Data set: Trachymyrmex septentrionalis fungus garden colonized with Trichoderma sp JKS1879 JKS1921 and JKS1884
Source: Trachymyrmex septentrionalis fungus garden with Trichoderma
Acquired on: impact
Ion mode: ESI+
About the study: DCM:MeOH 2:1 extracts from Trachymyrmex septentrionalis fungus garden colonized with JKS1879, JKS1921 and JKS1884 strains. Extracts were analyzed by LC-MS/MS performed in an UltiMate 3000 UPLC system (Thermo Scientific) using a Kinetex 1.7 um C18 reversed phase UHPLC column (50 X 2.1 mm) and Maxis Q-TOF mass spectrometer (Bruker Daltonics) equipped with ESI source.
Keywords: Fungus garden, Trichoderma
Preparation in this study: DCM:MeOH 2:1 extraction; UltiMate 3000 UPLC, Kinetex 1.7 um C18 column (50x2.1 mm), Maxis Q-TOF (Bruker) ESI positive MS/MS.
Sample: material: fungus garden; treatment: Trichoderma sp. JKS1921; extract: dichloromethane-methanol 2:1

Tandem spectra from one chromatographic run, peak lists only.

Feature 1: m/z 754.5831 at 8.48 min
109.1077[14.2],145.1060[15.2],159.1231[11.4],164.0111[11.4],184.0759[100.0],191.1803[14.8],193.2003[14.1],245.2261[32.6],246.2314[13.9],257.2247[36.5]
258.2314[11.7],274.2529[64.7],275.2397[48.0],276.2402[16.5],292.2649[19.5],300.2889[17.2],556.5116[13.6],574.5157[13.0]

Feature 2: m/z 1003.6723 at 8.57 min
296.2012[16.5],333.2052[17.1],405.2177[24.2],445.2563[14.8],459.2493[14.1],482.2905[15.2],517.2696[16.1],629.3734[31.7],699.4482[22.4],701.4515[14.0]
717.4521[13.9],755.4647[46.7],756.4861[16.9],769.4860[17.6],843.5548[18.4],915.5845[86.8],916.5898[51.3],1003.6728[100.0]

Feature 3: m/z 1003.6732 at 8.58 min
305.1355[13.5],389.2248[13.9],482.3011[15.7],557.3403[14.5],629.3651[28.2],643.3781[13.9],699.4442[14.1],731.4689[13.4],737.4698[13.9],741.4595[15.2]
755.4689[32.7],756.4759[13.0],813.4819[12.9],843.5715[16.7],915.5837[80.8],916.5915[45.4],917.5852[19.7],1003.6716[100.0]

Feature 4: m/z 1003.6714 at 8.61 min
482.2981[20.7],587.3640[18.0],589.3381[47.1],603.3570[17.5],627.3521[18.5],629.3678[23.5],630.3717[18.1],699.4486[18.9],715.4439[27.7],741.4585[26.9]
742.4565[18.8],755.4778[26.0],843.5596[23.8],875.5521[27.0],902.5701[16.3],915.5869[41.9],916.5903[26.5],1003.6735[100.0]

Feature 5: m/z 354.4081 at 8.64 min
184.0743[0.6],312.3254[11.9],313.3265[2.5],314.3292[0.6],352.3893[1.0],354.4085[100.0]

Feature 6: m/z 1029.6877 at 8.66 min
335.2181[18.7],498.2906[21.7],629.3690[34.2],643.3823[17.5],669.4009[19.0],683.4380[15.9],739.4768[17.7],755.4784[17.6],779.5061[15.6],781.4917[32.9]
782.4908[16.7],795.5045[19.6],853.5102[28.3],923.5841[20.2],941.6015[100.0],942.6021[54.2],943.6033[18.6],1029.6886[95.3]

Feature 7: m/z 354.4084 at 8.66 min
312.3268[16.9],313.3297[2.9],314.3266[0.7],352.3907[0.8],354.4086[100.0]

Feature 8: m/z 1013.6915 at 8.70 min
296.1987[26.2],333.2038[27.1],335.2247[28.4],397.2443[26.1],413.2370[25.3],482.2953[22.1],496.3134[35.9],498.2935[39.1],701.4575[29.4],725.4182[27.5]
753.4828[25.3],773.4758[33.4],837.5070[24.6],885.5642[26.2],907.5881[26.2],925.6034[63.3],926.5898[52.7],1013.6936[100.0]

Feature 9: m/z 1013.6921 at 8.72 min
335.2111[26.1],589.3708[22.1],629.3694[28.2],669.3931[28.1],685.4658[33.6],699.4741[23.2],701.4628[29.8],702.4717[21.8],741.4935[34.2],765.4849[21.7]
781.4892[36.6],853.5842[28.2],854.5926[22.8],867.5860[26.6],925.6074[97.1],926.6068[76.4],927.6059[24.1],1013.6939[100.0]

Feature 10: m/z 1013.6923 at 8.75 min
397.2440[25.4],496.3084[28.3],629.3689[38.4],701.4587[48.9],739.4612[31.0],741.4803[44.9],797.5030[29.2],813.5001[25.6],835.5064[24.5],853.5759[37.4]
869.5649[30.0],885.5684[56.8],886.5849[28.8],923.5778[35.3],924.6015[25.6],925.6046[59.6],926.6141[35.9],1013.6876[100.0]

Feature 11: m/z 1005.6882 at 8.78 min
389.2321[14.7],531.3330[10.7],587.3507[10.7],589.3365[28.9],601.3322[17.1],603.3525[13.0],711.4380[12.9],715.4426[22.9],716.4325[14.6],729.4655[10.6]
743.4686[12.1],744.4666[14.2],845.5871[15.3],846.5809[21.5],875.5508[28.8],876.5540[11.9],903.5848[19.0],1005.6838[100.0]

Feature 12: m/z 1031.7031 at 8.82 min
335.2174[10.5],405.2245[11.4],447.2330[9.0],587.3566[12.6],601.3696[9.1],613.3681[9.5],629.3662[19.8],641.3672[9.3],699.4430[12.4],719.4730[10.4]
783.5099[15.8],784.5059[9.8],871.5920[16.2],872.5970[9.3],943.6150[87.6],944.6202[50.5],945.6202[16.1],1031.7026[100.0]

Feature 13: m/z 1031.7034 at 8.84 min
589.3325[16.3],629.3679[26.7],643.3800[12.5],653.3610[12.4],683.4468[12.2],699.4464[13.6],741.4553[26.2],742.4617[13.8],755.4719[21.7],783.5051[15.9]
813.4821[19.6],871.5983[15.7],901.5602[17.2],903.5832[11.9],943.6124[74.3],944.6178[41.1],945.6249[15.4],1031.7025[100.0]

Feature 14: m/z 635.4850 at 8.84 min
153.0542[11.2],154.0647[12.2],213.0758[46.6],214.0789[9.0],323.2567[13.2],395.2779[44.6],396.2812[15.7],409.2927[13.6],437.3205[8.3],451.3351[14.1]
465.3525[12.9],466.3625[9.0],507.3668[12.8],547.3947[100.0],548.4035[26.6],617.4783[23.9],618.4807[13.1],635.4858[27.3]

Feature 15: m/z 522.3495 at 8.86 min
110.1102[25.3],161.0990[25.0],217.1218[45.6],218.1347[25.0],254.0591[25.8],267.1614[25.0],267.2731[29.1],268.3003[57.3],270.3159[76.6],271.3143[31.0]
282.3146[25.3],284.3276[28.8],296.3298[38.3],328.3526[37.5],333.2213[26.9],338.3815[51.3],356.3959[26.1],520.5861[100.0]

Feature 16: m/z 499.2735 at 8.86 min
97.1072[8.8],121.0681[7.7],137.0967[9.6],140.0507[5.7],171.0138[7.6],171.0796[9.2],173.0977[12.9],187.1512[7.4],197.1364[11.9],199.1425[5.6]
201.1267[5.8],211.1036[6.2],223.1540[6.0],269.3087[10.3],296.3331[5.7],496.5607[19.8],497.5433[10.5],499.2750[100.0]

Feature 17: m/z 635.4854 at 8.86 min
153.0556[15.5],154.0589[10.6],169.0510[13.6],213.0746[96.6],295.2287[13.0],339.2778[11.4],395.2750[65.6],396.2768[22.5],451.3357[29.1],495.3667[20.3]
506.3964[38.0],507.3654[54.0],508.3648[16.4],547.4014[100.0],548.3997[15.5],617.4687[33.7],618.4916[15.3],635.4827[22.3]

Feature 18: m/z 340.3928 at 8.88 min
102.0950[2.0],116.1087[0.6],123.1207[0.6],125.0995[0.7],130.1250[1.2],144.1416[0.7],158.1594[0.7],172.1749[0.5],186.1849[0.7],214.2155[0.6]
228.2355[0.7],242.2440[0.6],256.2653[0.7],338.3398[4.2],340.3921[100.0]

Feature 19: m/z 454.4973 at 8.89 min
200.2369[3.0],282.3173[8.7],300.3248[100.0],301.3286[23.7],302.3369[3.7],452.5185[34.8]

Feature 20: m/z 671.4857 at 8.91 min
209.1152[27.2],211.0591[16.6],223.1324[25.0],247.1307[23.6],263.1620[13.7],335.2180[26.4],337.2697[14.3],418.2686[20.8],431.2759[56.6],432.2794[15.4]
487.3371[22.3],542.3900[38.6],543.3684[38.4],544.3665[13.5],583.3970[100.0],584.3985[33.9],653.4693[17.0],671.4857[23.5]

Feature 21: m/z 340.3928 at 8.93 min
102.0982[1.4],214.2182[0.5],298.3437[0.6],338.3398[2.6],340.3924[100.0]

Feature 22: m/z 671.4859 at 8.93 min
207.1011[17.7],209.1140[2.5],263.1267[9.6],317.2113[2.2],335.1462[5.2],335.2191[3.2],337.2715[7.5],359.2518[2.5],391.2384[2.0],431.2741[3.4]
449.2534[2.2],542.3613[2.2],542.3942[2.6],543.3660[100.0],544.3698[33.5],545.3691[6.7],583.3922[5.3],671.4896[4.9]

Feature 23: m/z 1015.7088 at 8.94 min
335.2197[26.2],415.2447[17.4],433.2639[16.1],461.2433[18.2],589.3289[29.5],629.3761[32.1],701.4685[24.1],723.4398[21.8],741.4779[24.1],853.5749[17.3]
885.5734[38.2],886.5926[21.3],887.5763[29.1],925.5996[31.5],927.6154[26.5],928.6340[22.7],1013.6981[35.3],1015.7036[100.0]

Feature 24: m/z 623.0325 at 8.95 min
269.9376[6.2],289.9416[6.6],291.9375[7.8],331.9540[10.8],351.9595[9.6],373.9663[5.5],393.9700[29.2],413.9774[15.6],415.9709[15.7],455.9861[19.9]
457.9843[6.2],475.9924[25.4],477.9897[43.6],540.0058[100.0],541.0077[11.2],558.0171[37.4],620.7057[22.7],623.0328[99.4]

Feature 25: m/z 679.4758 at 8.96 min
138.0983[7.4],155.1108[7.9],183.1201[8.5],195.0961[14.9],211.0574[11.3],243.2030[7.7],267.1596[7.7],275.2023[6.5],335.2577[7.9],351.2172[8.5]
353.2239[8.2],383.2480[11.8],433.3162[10.2],507.3623[100.0],508.3650[28.7],509.3876[8.3],676.7070[6.6],677.4460[9.6]

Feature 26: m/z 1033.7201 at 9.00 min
335.2234[10.8],353.1525[10.0],365.2262[10.9],405.2242[11.3],461.2502[9.3],505.2722[11.6],589.3390[11.3],603.3541[8.9],687.4764[9.7],701.4557[9.6]
701.4999[11.8],769.4941[9.0],770.4997[10.2],873.6132[12.8],874.6132[12.9],903.5880[25.6],904.5844[15.1],1033.7169[100.0]

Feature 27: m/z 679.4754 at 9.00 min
105.0735[4.9],139.0445[4.4],173.1109[5.1],189.1119[3.8],191.1405[4.4],195.1020[17.3],206.1720[4.9],211.0560[4.3],213.1562[4.0],229.1408[5.8]
251.1243[9.8],313.2718[3.8],335.2602[4.5],507.2856[4.1],507.3640[100.0],508.3654[30.7],509.3688[10.0],677.6982[4.1]

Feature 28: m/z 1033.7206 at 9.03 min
405.2233[13.8],589.3331[31.9],590.3331[17.0],601.3419[16.2],603.3423[10.2],715.4423[10.3],729.4590[9.9],743.4719[26.5],744.4750[11.4],757.4907[18.8]
769.4858[15.2],783.5118[11.9],871.6279[14.5],873.6108[23.0],874.6114[15.1],903.5829[45.6],904.5862[24.5],1033.7211[100.0]

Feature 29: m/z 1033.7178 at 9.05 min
413.2406[17.7],498.2906[18.3],559.3624[17.3],589.3371[23.0],590.3538[17.5],601.3365[23.5],613.3363[36.2],629.3688[24.2],741.4567[20.7],743.4650[34.6]
744.4739[17.2],757.4846[18.5],773.4464[24.5],873.6023[17.9],885.5774[16.4],903.5933[51.5],904.5851[43.9],1033.7208[100.0]

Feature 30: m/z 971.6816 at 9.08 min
335.2229[18.7],405.2238[18.3],557.3376[17.9],605.3601[20.0],629.3644[36.1],669.3961[24.7],685.4631[22.0],699.4807[27.0],757.4823[18.1],781.4810[50.3]
782.4918[26.7],795.4998[21.5],796.5012[17.8],865.5939[31.0],883.5923[100.0],884.5924[61.6],885.6006[20.1],971.6821[57.1]

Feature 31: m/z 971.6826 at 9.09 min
445.2565[39.7],617.3698[21.5],629.3654[51.8],645.3944[26.5],669.3981[56.8],685.4648[22.6],699.4635[27.9],717.4509[27.0],739.4785[45.8],755.4698[42.3]
757.4913[29.9],781.4899[54.9],782.4927[29.1],851.5588[21.7],865.5784[31.0],883.5938[100.0],884.6041[51.2],971.6782[68.8]

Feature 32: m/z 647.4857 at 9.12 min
198.0500[12.3],211.0594[14.5],247.1279[8.8],276.2291[4.6],303.1546[10.9],335.2146[7.8],391.2404[9.0],407.2740[22.1],463.3395[6.0],507.3671[6.4]
517.3339[6.8],518.3908[7.6],545.3795[4.6],559.3961[100.0],560.4025[32.4],561.4047[10.4],629.4766[14.6],647.4875[16.2]

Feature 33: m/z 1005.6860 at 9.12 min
300.1526[15.1],381.2470[11.7],413.2387[17.2],498.2873[18.0],673.4681[16.7],683.4985[12.4],685.4624[27.0],699.4844[33.2],700.4763[13.5],701.4778[12.9]
715.4711[10.3],811.5724[19.5],841.5797[10.7],845.5805[29.8],846.5854[29.8],859.6021[13.8],860.5938[9.6],1005.6911[100.0]

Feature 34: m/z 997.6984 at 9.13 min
335.2192[48.1],597.3799[34.0],645.3950[35.1],669.4081[31.0],709.4324[32.1],739.4775[33.1],740.4857[28.2],757.4930[33.6],779.5151[24.4],780.5126[27.3]
797.5246[24.6],821.5178[57.3],822.5255[33.7],891.6024[49.5],909.6086[100.0],910.6124[57.6],911.6208[32.4],997.7092[35.9]

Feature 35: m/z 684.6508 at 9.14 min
121.1049[5.1],252.2714[5.5],253.2735[5.5],264.2689[40.5],265.2579[18.8],266.2640[3.7],282.2783[100.0],283.2850[14.2],300.2882[29.8],301.2920[8.1]
313.2735[6.1],318.2998[5.7],384.3806[11.1],630.6232[4.6],648.6284[7.1],666.6367[39.0],667.6448[13.3],668.6609[4.6]

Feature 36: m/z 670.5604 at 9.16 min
247.1321[14.9],261.2245[13.4],277.2191[10.4],281.1379[10.7],303.1574[11.0],335.1821[12.6],335.2189[19.7],339.2893[45.1],361.2734[11.9],420.2874[11.2]
433.2892[28.1],489.3521[11.0],543.3649[36.7],544.4041[33.5],585.4133[100.0],586.4176[28.0],655.4908[17.3],656.4982[11.9]

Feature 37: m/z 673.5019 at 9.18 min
209.1165[20.7],211.0601[13.1],223.1300[11.7],303.1566[14.1],335.2201[14.7],339.2869[12.8],361.2673[15.1],391.2479[14.0],420.2808[13.8],433.2922[52.0]
447.3051[15.6],489.3546[12.7],543.3660[12.8],544.4113[29.0],585.4113[100.0],586.4175[26.9],655.4921[14.6],673.4983[21.6]

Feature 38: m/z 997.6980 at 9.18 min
335.2156[52.3],557.3435[69.7],629.3633[100.0],669.3962[94.8],670.3967[56.7],685.4648[44.6],739.4778[57.9],740.4810[47.4],757.4882[70.5],763.4828[46.2]
781.4867[83.3],782.4881[74.6],851.5701[54.2],869.5793[77.0],870.5851[45.8],909.6064[91.5],910.6127[45.5],997.6997[76.2]

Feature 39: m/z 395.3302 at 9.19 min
109.1054[18.5],144.1790[23.5],183.1212[22.4],195.1198[27.9],199.1092[21.4],211.1452[39.0],214.1391[23.1],225.1674[16.6],228.1387[21.6],241.1628[27.4]
249.1614[19.5],268.1780[21.4],272.2940[17.0],284.3315[30.0],310.3506[26.4],328.3644[27.4],393.2193[22.6],395.3289[100.0]

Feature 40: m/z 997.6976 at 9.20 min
317.2050[52.3],335.2226[56.4],445.2548[64.0],557.3486[48.1],629.3614[61.5],653.3638[64.2],669.3927[62.3],670.4011[38.7],741.4775[71.5],757.4873[59.6]
781.4863[100.0],782.4921[57.7],851.5609[44.3],869.5786[62.7],870.5843[50.3],909.6105[52.5],910.6224[49.1],997.7114[71.8]

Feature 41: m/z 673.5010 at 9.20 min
207.0982[12.3],263.1288[7.6],335.1832[5.9],339.2898[7.0],361.2686[6.7],391.2084[5.5],391.2420[8.5],420.2807[5.9],433.2958[6.5],543.3729[9.6]
544.3714[6.7],544.4092[11.6],545.3777[100.0],546.3835[34.6],547.3862[5.5],585.4089[28.0],655.4887[6.6],673.5023[8.9]

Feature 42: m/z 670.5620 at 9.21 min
95.0898[6.4],207.1064[15.7],209.1154[11.2],211.0591[5.6],247.1229[5.6],263.1206[8.7],335.1393[6.8],335.2191[7.3],339.2875[20.9],351.2523[8.2]
361.2703[9.0],433.2882[9.3],468.3741[6.3],543.3675[6.7],544.3787[5.4],545.3799[100.0],546.3885[15.3],585.4093[13.2]

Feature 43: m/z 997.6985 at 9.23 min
207.1000[20.4],389.2295[21.0],429.2223[26.3],445.2548[22.8],557.3450[24.8],589.3279[47.7],611.3503[24.4],629.3659[100.0],630.3714[38.2],653.3640[32.7]
723.4480[42.2],741.4551[77.7],742.4529[40.1],781.4915[33.0],869.5768[61.7],870.5751[23.2],909.6107[24.5],997.6985[48.2]

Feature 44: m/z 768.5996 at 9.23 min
184.0746[70.3],236.1489[69.1],237.1529[11.9],260.1554[10.1],456.3589[20.3],457.3683[11.4],474.3781[100.0],475.3837[38.5],496.3560[10.9],512.3594[19.6]
513.3605[17.2],542.4141[11.0],680.5208[14.2],734.5922[74.4],735.5970[33.5],750.5905[96.8],751.5868[37.5],768.6070[11.6]

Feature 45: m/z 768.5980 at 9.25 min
144.1058[8.9],164.0108[10.3],184.0773[44.4],185.0805[8.2],236.1503[57.9],260.1479[10.2],456.3710[11.4],474.3766[100.0],475.3838[30.1],512.3606[23.9]
639.5051[11.0],680.5079[16.3],734.5935[64.1],735.5993[26.1],736.6102[8.7],750.5903[67.9],751.5920[36.4],752.6042[10.3]

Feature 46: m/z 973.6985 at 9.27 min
265.1387[24.9],365.2293[16.7],369.2112[23.4],389.2288[17.4],405.2217[15.8],589.3663[15.7],629.3702[24.9],630.3686[21.8],687.4788[16.2],699.4504[17.1]
717.4590[19.4],755.4791[24.6],783.5056[27.5],871.5813[16.4],885.6088[100.0],886.6075[60.1],887.6177[15.1],973.7021[70.8]

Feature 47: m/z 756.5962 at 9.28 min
147.1213[11.4],184.0755[63.3],199.1472[8.3],259.2383[8.2],276.2676[100.0],277.2715[26.0],294.2765[19.2],300.2942[12.0],337.2734[7.9],396.3439[8.2]
397.3409[7.7],431.2954[8.6],558.5163[12.2],559.5246[8.1],576.5362[8.5],577.5279[8.2],613.5577[9.4],615.4042[7.6]

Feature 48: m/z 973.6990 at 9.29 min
389.2233[26.4],405.2245[30.1],565.3308[23.8],605.3660[39.9],629.3722[33.1],659.4522[25.4],691.4382[25.2],699.4419[32.0],701.4592[27.5],717.4610[26.2]
741.4576[42.2],755.4779[50.5],783.4998[31.9],843.5618[38.0],845.5650[28.2],885.6113[96.9],886.6119[58.6],973.7012[100.0]

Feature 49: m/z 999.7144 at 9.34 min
253.0683[24.5],281.1360[21.7],335.2162[31.5],413.2405[25.0],433.2563[23.0],498.2915[25.8],517.3486[28.2],557.3372[22.4],627.3876[26.0],629.3695[21.5]
669.3915[25.9],781.4940[52.3],823.5344[54.0],893.6074[31.2],911.6282[100.0],912.6302[92.2],913.6375[23.3],999.7144[81.6]

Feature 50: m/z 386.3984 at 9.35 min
227.1847[2.3],267.2654[2.8],282.3150[69.7],283.3221[8.6],284.3304[98.0],285.3347[13.8],286.3348[3.7],296.3293[3.6],300.3267[100.0],301.3300[18.9]
338.3791[5.8],352.3578[2.3],368.3495[2.7],368.3874[19.7],369.3917[6.3],384.4037[3.2]

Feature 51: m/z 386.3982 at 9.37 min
149.9331[2.1],282.2746[2.8],282.3159[89.5],283.3175[11.1],284.3303[85.5],285.3339[17.2],300.3251[100.0],301.3301[15.2],338.3718[3.4],368.3871[21.3]
369.3859[6.4],386.3981[4.5]

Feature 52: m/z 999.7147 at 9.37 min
296.1956[49.9],300.1526[63.6],381.2467[36.5],413.2383[63.4],498.2896[100.0],499.2915[25.4],629.3666[51.0],669.3981[48.9],711.4057[55.9],739.4763[27.3]
757.4844[32.7],781.4850[49.3],783.5045[33.9],871.5931[31.1],874.6437[34.7],911.6257[87.7],912.6325[40.5],999.7164[64.6]

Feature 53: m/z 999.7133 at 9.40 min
211.1421[21.2],282.1456[27.8],296.1967[56.8],300.1540[70.9],381.2485[37.0],413.2388[61.3],498.2911[100.0],499.2950[30.0],523.3221[26.7],608.3774[25.6]
711.4023[47.1],712.4086[20.0],783.5095[19.9],871.5966[20.9],874.6403[22.2],895.5232[24.2],911.6249[32.5],999.7073[20.7]

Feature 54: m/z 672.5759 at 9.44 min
153.0570[6.8],207.1039[9.1],211.0617[5.3],223.1308[12.2],263.1257[5.0],313.2663[7.3],314.2747[6.1],335.1476[5.3],337.2703[13.3],339.2852[20.5]
354.2676[5.1],433.2918[7.7],467.3766[6.8],519.3789[5.2],533.3723[6.3],545.3812[100.0],546.3848[14.7],657.5117[10.2]

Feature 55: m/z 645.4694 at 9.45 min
207.0989[10.0],209.1135[4.3],211.0592[5.4],263.1258[9.8],313.2730[21.7],314.2800[6.1],333.2036[23.2],334.2019[3.4],335.1429[3.7],335.2546[4.8]
337.2719[7.3],375.2513[3.3],389.2286[10.5],407.2774[7.6],519.3644[100.0],559.3937[6.9],642.5325[3.4],645.4663[15.9]

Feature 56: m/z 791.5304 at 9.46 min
184.0748[21.2],185.0797[6.3],247.2141[2.9],263.2375[3.0],338.2799[3.1],399.2390[2.9],507.2903[3.2],507.3576[2.5],511.2866[13.7],512.2935[4.6]
535.2858[16.2],536.2809[4.3],537.2952[3.6],549.3842[2.6],615.4955[7.6],616.5013[3.9],657.5104[3.3],791.5282[100.0]

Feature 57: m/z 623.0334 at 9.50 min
289.9448[7.0],291.9389[8.0],300.3256[10.4],329.9584[6.1],331.9546[14.3],351.9680[5.9],393.9702[26.4],413.9757[11.2],415.9695[16.6],455.9902[22.9]
475.9918[19.6],477.9853[34.7],478.9853[6.5],540.0038[100.0],541.0094[12.3],558.0165[23.5],620.7045[47.3],623.0316[79.1]

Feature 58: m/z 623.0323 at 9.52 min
269.9374[8.6],300.3264[15.9],331.9534[17.8],351.9576[12.3],353.9529[12.4],373.9596[11.1],393.9705[32.0],413.9782[31.2],415.9725[26.4],455.9879[23.8]
457.9850[10.9],475.9922[36.1],477.9910[52.2],540.0064[100.0],541.0045[14.4],558.0159[41.9],620.7081[93.2],623.0342[97.7]

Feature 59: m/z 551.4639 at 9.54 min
187.1481[1.8],256.1295[2.1],267.2662[12.5],268.2703[1.8],272.3010[1.9],282.3172[2.6],284.3309[4.0],285.3360[2.4],295.2230[4.1],296.2347[1.9]
296.3317[22.2],297.3362[3.4],300.3263[3.1],356.3884[5.6],509.5559[2.4],534.6010[3.4],548.6102[3.4],551.4644[100.0]

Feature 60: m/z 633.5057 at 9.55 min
145.1133[3.1],169.2051[3.2],277.2166[4.5],310.3499[4.8],313.2707[7.4],321.2423[9.4],322.2464[5.7],323.3284[5.8],326.3781[5.4],327.3815[3.9]
339.2621[3.2],340.3899[2.9],351.2625[3.2],377.2643[11.5],630.3696[18.5],631.3823[9.8],631.4932[6.4],633.5031[100.0]
